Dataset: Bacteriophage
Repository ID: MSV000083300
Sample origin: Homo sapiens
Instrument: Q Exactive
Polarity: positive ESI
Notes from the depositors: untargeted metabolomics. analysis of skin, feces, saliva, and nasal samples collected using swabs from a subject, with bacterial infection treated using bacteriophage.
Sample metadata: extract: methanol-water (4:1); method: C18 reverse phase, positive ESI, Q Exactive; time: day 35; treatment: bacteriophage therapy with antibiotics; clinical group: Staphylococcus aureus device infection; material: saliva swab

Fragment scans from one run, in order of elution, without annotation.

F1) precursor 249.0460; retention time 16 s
<10%: [83.0219, 98.9756, 101.0084, 105.0034, 114.8929, 131.0191, 141.0034, 145.0349, 153.0039, 157.0350, 167.0191, 170.0305, 180.9060, 183.0140, 185.0296, 191.0400, 201.0244, 203.0405, 207.0349, 218.9339, 219.0352, 221.0508, 231.0356]
10-40%: [112.8958, 119.0189, 155.0190, 159.0141, 161.0297, 171.0139, 173.0297, 177.0245]
>40%: [129.0033, 143.0191, 147.0140, 189.0246, 249.0459]

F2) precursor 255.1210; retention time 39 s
<10%: [53.9202, 109.0283, 121.0649, 137.0592, 142.9970, 149.0598, 151.0768, 172.9522, 177.0548, 195.0988]
10-40%: [237.1106]
>40%: [255.1218]

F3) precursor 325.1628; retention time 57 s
<10%: [59.0494, 70.0654, 90.1003, 222.8001]
>40%: [325.1625]

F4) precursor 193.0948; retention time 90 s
<10%: [56.9655, 90.9351, 91.0544, 93.0699, 95.0488, 107.0852, 109.0651, 123.0805, 149.0605, 151.0761, 165.0907]
10-40%: [105.0698, 119.0856, 123.0444, 133.0650, 133.1007, 135.0805, 137.0596, 147.0803, 161.0598, 165.0546, 175.0758]
>40%: [193.0979]

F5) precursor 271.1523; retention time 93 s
<10%: [73.0289, 156.0111]
10-40%: [102.9702]
>40%: [84.9599, 271.1514]

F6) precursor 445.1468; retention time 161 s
<10%: [81.0935, 123.0440, 163.0388, 172.0737, 207.1143, 219.2510, 233.1491, 407.3330]
10-40%: [86.0967, 248.0650, 415.1358]
>40%: [445.1465]

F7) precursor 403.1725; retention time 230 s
<10%: [71.0493, 76.0396, 81.0700, 93.0701, 95.0855, 99.0440, 99.0806, 105.0700, 107.0855, 121.1019, 125.0958, 127.0751, 131.0856, 133.1013, 135.0803, 145.1020, 146.0946, 147.0799, 147.1168, 149.0600, 149.0956, 151.0761, 153.0896, 163.1109, 167.0694, 181.0497, 212.7597, 233.0781, 267.1770, 299.8150, 302.9836]
10-40%: [345.2043]
>40%: [403.1682]

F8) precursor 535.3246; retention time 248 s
<10%: [59.0494, 67.0547, 71.0490, 79.0545, 81.0337, 81.0700, 83.0494, 87.0441, 95.0492, 105.0700, 119.0858, 133.0860, 135.1184, 137.0598, 149.0961, 165.0897, 167.0692, 191.0710, 249.1464, 251.1248, 319.1878, 373.2460, 393.2272, 532.9965]
10-40%: [89.0596, 95.0858, 121.0649, 123.0423, 125.0961, 149.0594, 309.1663, 333.2038, 335.1820, 419.2405, 477.2816]
>40%: [535.3298]

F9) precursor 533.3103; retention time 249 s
<10%: [81.0704, 83.0851, 89.0598, 93.0701, 95.0488, 97.0651, 99.0444, 119.0854, 133.0636, 133.1016, 137.0960, 143.1068, 163.0733, 165.0912, 178.0007, 256.8541, 349.1972, 371.9443]
10-40%: [83.0493, 95.0858, 125.0961, 191.1051, 233.1145, 291.1569, 333.1680, 333.2053, 391.2112, 417.2251, 475.2674]
>40%: [533.3107]

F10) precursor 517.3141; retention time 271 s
<10%: [69.0335, 71.0493, 81.0700, 83.0494, 99.0807, 106.8459, 107.0857, 109.1010, 119.0859, 121.1008, 123.0803, 131.0855, 145.1007, 149.0600, 153.0920, 163.1470, 172.1464, 175.0731, 182.1495, 239.7713, 291.1595, 317.1713]
10-40%: [93.0702, 95.0856]
>40%: [517.3201]

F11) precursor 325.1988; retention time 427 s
<10%: [56.9896, 57.0704, 69.0704, 83.0856, 88.0316, 97.1014, 109.1012]
10-40%: [95.0859]
>40%: [325.1992]

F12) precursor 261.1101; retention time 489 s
10-40%: [71.0272, 91.9039, 241.9404]
>40%: [261.1089]

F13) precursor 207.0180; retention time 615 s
<10%: [84.9458, 102.9562, 116.9719, 138.9800, 142.9750, 156.9908, 165.9910, 207.0175]
10-40%: [184.0016]
>40%: [115.9641, 133.9746]

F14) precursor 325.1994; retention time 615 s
<10%: [152.8370, 260.8401, 261.8954, 269.1360, 274.0348, 301.8647]
10-40%: [238.8552]
>40%: [278.8501, 325.1989]

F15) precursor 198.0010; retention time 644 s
<10%: [56.2902, 57.4836, 81.3984, 90.6641, 109.4804, 130.9564, 146.4832]
>40%: [174.9851, 198.0011]
